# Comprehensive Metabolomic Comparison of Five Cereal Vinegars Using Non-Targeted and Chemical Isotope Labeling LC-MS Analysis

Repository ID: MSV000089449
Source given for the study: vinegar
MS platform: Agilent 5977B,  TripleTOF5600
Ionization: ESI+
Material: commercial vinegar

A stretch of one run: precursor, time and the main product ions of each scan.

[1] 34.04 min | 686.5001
Vs [over 50%]: 651.5261, 431.0874, 413.3069. S [20 to 50%]: 651.5511, 551.4949, 355.0677, 343.0124, 342.0298, 341.0126, 313.2722. M [5 to 20%]: 669.5204, 551.5327, 430.0900, 429.0939, 402.9846, 357.0730, 283.0435, 267.0065, 221.0803, 208.0297, 207.0303, 157.0684.

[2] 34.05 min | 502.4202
Vs [over 50%]: 256.8196. S [20 to 50%]: 80.9453. M [5 to 20%]: 89.0641.

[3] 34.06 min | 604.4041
Vs [over 50%]: 441.3161. M [5 to 20%]: 313.2736, 185.0794. W [up to 5%]: 413.3095.

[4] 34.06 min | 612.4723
Vs [over 50%]: 357.0677, 281.0504. S [20 to 50%]: 612.4694, 356.0666, 355.0722, 282.2580, 282.0523, 268.9971, 266.9966, 221.0890, 147.0623. M [5 to 20%]: 417.0362, 402.9699, 401.9723, 357.0884, 327.9622, 283.0426, 269.2587, 269.2455, 267.9922, 223.0831, 73.0473.

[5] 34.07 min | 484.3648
Vs [over 50%]: 284.2987, 283.2666, 255.2343, 228.2335. S [20 to 50%]: 256.2734, 227.2038. M [5 to 20%]: 256.2599, 200.2038, 102.0884, 88.0747.

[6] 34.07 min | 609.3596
Vs [over 50%]: 609.3583. S [20 to 50%]: 463.3124. M [5 to 20%]: 463.2785. W [up to 5%]: 283.2646.

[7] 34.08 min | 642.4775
Vs [over 50%]: 625.3890, 597.4325. S [20 to 50%]: 467.4001. M [5 to 20%]: 80.9429.

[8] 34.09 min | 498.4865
Vs [over 50%]: 269.2553. S [20 to 50%]: 285.1812. W [up to 5%]: 89.0615.

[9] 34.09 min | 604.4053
Vs [over 50%]: 441.3170. S [20 to 50%]: 441.3406, 185.0776. M [5 to 20%]: 604.4006, 263.1673, 71.0856. W [up to 5%]: 313.2742.

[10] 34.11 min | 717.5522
Vs [over 50%]: 717.5457. S [20 to 50%]: 700.5237. M [5 to 20%]: 700.5446, 503.3140. W [up to 5%]: 177.1129, 133.0854, 89.0576.

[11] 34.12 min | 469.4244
Vs [over 50%]: 469.4206. M [5 to 20%]: 284.1764, 230.2422. W [up to 5%]: 95.0868.

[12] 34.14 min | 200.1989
Vs [over 50%]: 182.1173, 126.0944, 84.0832. S [20 to 50%]: 158.1409, 70.0643, 68.0513, 53.0416. M [5 to 20%]: 86.0626, 67.0526.

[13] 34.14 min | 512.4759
Vs [over 50%]: 283.2808, 256.2564. S [20 to 50%]: 283.2667, 256.2735, 89.0642.

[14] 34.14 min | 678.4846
Vs [over 50%]: 678.4790. W [up to 5%]: 660.5651, 80.9441.

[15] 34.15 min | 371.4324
Vs [over 50%]: 266.9993. S [20 to 50%]: 371.4322, 355.0687, 281.0546, 250.9694, 248.9904, 129.0542, 73.0480. M [5 to 20%]: 268.9738, 265.0189, 222.9329, 207.0315, 205.0181, 190.9907, 178.9622, 149.0492, 133.0163, 111.0432, 101.0612, 83.0462. W [up to 5%]: 71.0874, 55.0579.

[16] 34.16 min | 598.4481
Vs [over 50%]: 598.4433. S [20 to 50%]: 553.4351, 184.8922. M [5 to 20%]: 89.0631, 80.9530, 73.0293.

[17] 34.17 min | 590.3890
Vs [over 50%]: 441.3069, 427.3135. S [20 to 50%]: 441.3419, 317.1247, 185.0783. M [5 to 20%]: 573.3873, 427.2856, 413.2883, 291.2234, 111.0468, 81.0711, 57.0735. W [up to 5%]: 313.3042.

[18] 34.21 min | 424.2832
Vs [over 50%]: 242.2887, 133.0894, 71.0878. S [20 to 50%]: 228.2749.

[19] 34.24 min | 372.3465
Vs [over 50%]: 267.9973, 251.9667. S [20 to 50%]: 356.0684, 355.1101, 282.0380, 267.0009, 266.9915, 250.9644, 249.9897, 73.0481. M [5 to 20%]: 269.9782, 267.9727, 251.9772, 248.9873, 244.0473, 243.0529, 223.9404, 222.9335, 207.9976, 178.9561, 106.0852, 74.0523.

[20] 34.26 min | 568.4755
Vs [over 50%]: 568.4836, 312.3292, 284.2910. S [20 to 50%]: 523.4120, 311.2926, 255.2417. M [5 to 20%]: 311.3087, 302.2952, 283.2729, 255.2248, 85.1044.

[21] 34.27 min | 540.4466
Vs [over 50%]: 540.4532, 523.4238. S [20 to 50%]: 327.1998. M [5 to 20%]: 507.0995, 329.3031, 311.2970, 285.2804, 283.2766, 283.2628, 265.1617, 256.2595, 221.1335, 177.1105, 133.0882, 89.0616, 71.0911, 57.0720. W [up to 5%]: 241.2473.

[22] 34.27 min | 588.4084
Vs [over 50%]: 588.4019. M [5 to 20%]: 425.3109, 283.2671, 227.1221, 185.0793. W [up to 5%]: 342.7677.

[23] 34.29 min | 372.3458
Vs [over 50%]: 356.0616, 267.9972. S [20 to 50%]: 355.0979, 251.9688, 223.9361. M [5 to 20%]: 282.0389, 267.0127, 266.9903, 266.0215, 179.9571, 129.0495, 74.0494, 73.0461, 71.0868. W [up to 5%]: 248.9889, 130.0526.

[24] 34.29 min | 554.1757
Vs [over 50%]: 371.1053, 355.0680, 281.0508, 266.9990, 207.0339. S [20 to 50%]: 223.0650. M [5 to 20%]: 297.0874, 268.9817, 265.0208, 250.9623, 248.9936, 225.0371, 73.0488. W [up to 5%]: 285.0104.

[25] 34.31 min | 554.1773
Vs [over 50%]: 355.0727, 281.0465. S [20 to 50%]: 371.0939, 266.9939, 223.0629, 207.0347. M [5 to 20%]: 371.1160, 297.0937, 265.0223, 73.0487.

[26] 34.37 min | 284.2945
Vs [over 50%]: 228.2408. S [20 to 50%]: 149.0618.

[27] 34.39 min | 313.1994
Vs [over 50%]: 245.2170, 133.0996, 97.1010, 81.0714, 67.0561, 57.0725, 55.0590. S [20 to 50%]: 245.2380, 167.0922, 163.1517. M [5 to 20%]: 85.0991, 79.0590.

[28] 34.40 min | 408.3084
Vs [over 50%]: 362.3344, 221.1743. S [20 to 50%]: 251.0470, 81.0204. M [5 to 20%]: 250.1713, 94.0288, 89.0602, 85.1070.

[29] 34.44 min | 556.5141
Vs [over 50%]: 556.5127. S [20 to 50%]: 300.2748, 283.2565. M [5 to 20%]: 311.2948, 299.2813, 282.2650, 282.2531, 272.2381, 242.8540, 133.0865. W [up to 5%]: 371.2357, 318.2836, 256.2457, 57.0730.

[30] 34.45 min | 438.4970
Vs [over 50%]: 133.0864, 89.0562. M [5 to 20%]: 80.9499.

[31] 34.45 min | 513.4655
Vs [over 50%]: 284.2642, 283.2661, 257.2662, 256.2630. M [5 to 20%]: 495.5110, 312.3022, 274.2706, 255.2328, 229.2342, 88.0756. W [up to 5%]: 311.3009, 275.2710, 228.2354, 70.0676.

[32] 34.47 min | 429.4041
Vs [over 50%]: 338.3398. M [5 to 20%]: 321.3105, 303.3011.

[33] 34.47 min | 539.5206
Vs [over 50%]: 539.5211. M [5 to 20%]: 506.1251, 310.2756, 283.0600, 257.2671, 257.2569, 256.2614. W [up to 5%]: 506.1060, 328.9770, 310.2874, 309.2825, 284.0589, 282.0414, 281.0497, 281.0367, 274.2660, 88.0758.

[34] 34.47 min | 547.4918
Vs [over 50%]: 547.4971. S [20 to 50%]: 529.4830, 305.1361, 193.0141. W [up to 5%]: 81.0673.

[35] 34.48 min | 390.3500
Vs [over 50%]: 344.3543. S [20 to 50%]: 357.0656, 268.9904. M [5 to 20%]: 390.3480, 357.0800, 283.0433, 267.9893, 266.9926, 252.9685, 73.0488. W [up to 5%]: 268.0009, 266.9996.

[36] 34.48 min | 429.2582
Vs [over 50%]: 338.3445. M [5 to 20%]: 321.3150, 303.3107.

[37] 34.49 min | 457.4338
Vs [over 50%]: 338.3434, 74.0985.

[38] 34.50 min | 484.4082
Vs [over 50%]: 101.0714. S [20 to 50%]: 255.2234, 228.2273. M [5 to 20%]: 283.2613, 59.0620.

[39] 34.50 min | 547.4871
Vs [over 50%]: 547.4841. S [20 to 50%]: 529.4780, 305.1341. M [5 to 20%]: 407.3369, 305.1510. W [up to 5%]: 193.0174, 191.1844, 60.0481.

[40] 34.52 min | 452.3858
Vs [over 50%]: 69.0456. S [20 to 50%]: 338.3378, 239.1493. M [5 to 20%]: 149.0229.

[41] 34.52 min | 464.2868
Vs [over 50%]: 406.3255. M [5 to 20%]: 406.3474, 360.3297, 360.3104, 80.9516.

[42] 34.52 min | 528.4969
Vs [over 50%]: 528.4942, 283.2632. M [5 to 20%]: 311.2934.

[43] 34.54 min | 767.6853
Vs [over 50%]: 338.3446. S [20 to 50%]: 384.3432. M [5 to 20%]: 437.2256, 303.3121. W [up to 5%]: 321.3091.

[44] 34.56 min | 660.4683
Vs [over 50%]: 455.3242, 337.2076, 336.2113. S [20 to 50%]: 643.4561, 625.4398, 625.4216, 514.3262, 497.4088, 397.2350, 337.2296, 313.2765, 256.8170, 224.0847, 213.1181. M [5 to 20%]: 625.4643, 486.2965, 467.3606, 448.3718, 434.6884, 383.2441, 327.1847, 225.0885.

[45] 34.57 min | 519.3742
Vs [over 50%]: 474.3171, 418.2474, 306.1301. S [20 to 50%]: 394.2751, 362.1980, 362.1812, 281.0535, 136.0616. M [5 to 20%]: 394.2597, 281.0315, 147.0671.

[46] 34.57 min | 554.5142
Vs [over 50%]: 554.5204, 309.2812. S [20 to 50%]: 281.0517, 242.2395. M [5 to 20%]: 355.0685, 309.2585, 262.2636, 80.9499.

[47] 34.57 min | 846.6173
Vs [over 50%]: 846.6169. M [5 to 20%]: 283.2650. W [up to 5%]: 221.0789.

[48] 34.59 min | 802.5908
Vs [over 50%]: 802.5857. S [20 to 50%]: 283.2646, 283.2496. M [5 to 20%]: 269.2450. W [up to 5%]: 785.5620, 133.0836.

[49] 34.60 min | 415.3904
Vs [over 50%]: 338.3467, 119.0856. M [5 to 20%]: 338.3271, 158.9797, 135.1243, 91.0557, 57.0717. W [up to 5%]: 357.1446.

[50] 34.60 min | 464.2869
Vs [over 50%]: 406.3265. S [20 to 50%]: 360.3228. M [5 to 20%]: 360.3416. W [up to 5%]: 80.9516.

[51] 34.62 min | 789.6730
Vs [over 50%]: 406.3263. M [5 to 20%]: 789.6660, 360.3310.

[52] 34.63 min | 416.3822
Vs [over 50%]: 339.3514, 119.0935. M [5 to 20%]: 120.0951. W [up to 5%]: 79.0541.

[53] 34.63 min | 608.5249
Vs [over 50%]: 563.4708, 237.1104, 209.1150. S [20 to 50%]: 283.2591. M [5 to 20%]: 293.1776. W [up to 5%]: 191.1143.

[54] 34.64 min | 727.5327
Vs [over 50%]: 727.5389, 682.4726. S [20 to 50%]: 548.3958, 119.0836. M [5 to 20%]: 414.3148, 120.0877. W [up to 5%]: 413.3473.

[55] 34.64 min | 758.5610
Vs [over 50%]: 758.5720, 283.2654, 281.0596. S [20 to 50%]: 503.1176. M [5 to 20%]: 563.0800, 503.0989, 415.0375, 371.0937, 355.0644, 341.0251, 269.2527, 269.2347, 267.0094, 207.0336. W [up to 5%]: 429.0812.

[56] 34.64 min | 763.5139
Vs [over 50%]: 763.5200. M [5 to 20%]: 309.2758.

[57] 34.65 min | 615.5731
Vs [over 50%]: 256.8166. S [20 to 50%]: 147.0664.

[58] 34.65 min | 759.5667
Vs [over 50%]: 759.5665, 282.0491, 281.0481. S [20 to 50%]: 504.1074, 429.0986, 355.0771. M [5 to 20%]: 503.1256, 430.1152, 430.0844, 356.0695, 342.0081, 341.0378, 341.0079, 284.2693, 283.2623, 207.0386, 147.0567. W [up to 5%]: 416.0496, 326.9662.

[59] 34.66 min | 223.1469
Vs [over 50%]: 207.0355, 190.9986. S [20 to 50%]: 75.0268. M [5 to 20%]: 189.0284, 188.9858, 176.9844, 164.9858, 162.9771, 149.0279, 115.0027, 82.9480.

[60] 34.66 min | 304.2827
Vs [over 50%]: 212.2353, 91.0558. S [20 to 50%]: 58.0684. M [5 to 20%]: 113.0554, 65.0389.

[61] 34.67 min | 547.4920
Vs [over 50%]: 547.4891. S [20 to 50%]: 305.1394. M [5 to 20%]: 529.4700, 193.0115.

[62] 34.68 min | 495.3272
Vs [over 50%]: 495.3333. S [20 to 50%]: 449.3232, 323.1680. M [5 to 20%]: 339.1888, 323.1851, 294.1874, 265.1425. W [up to 5%]: 193.1231.

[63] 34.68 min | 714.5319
Vs [over 50%]: 283.2653. S [20 to 50%]: 551.5165, 441.3165. M [5 to 20%]: 697.5302, 697.4705, 551.4702, 441.2603, 313.2795. W [up to 5%]: 309.1977, 269.2463, 269.2324.
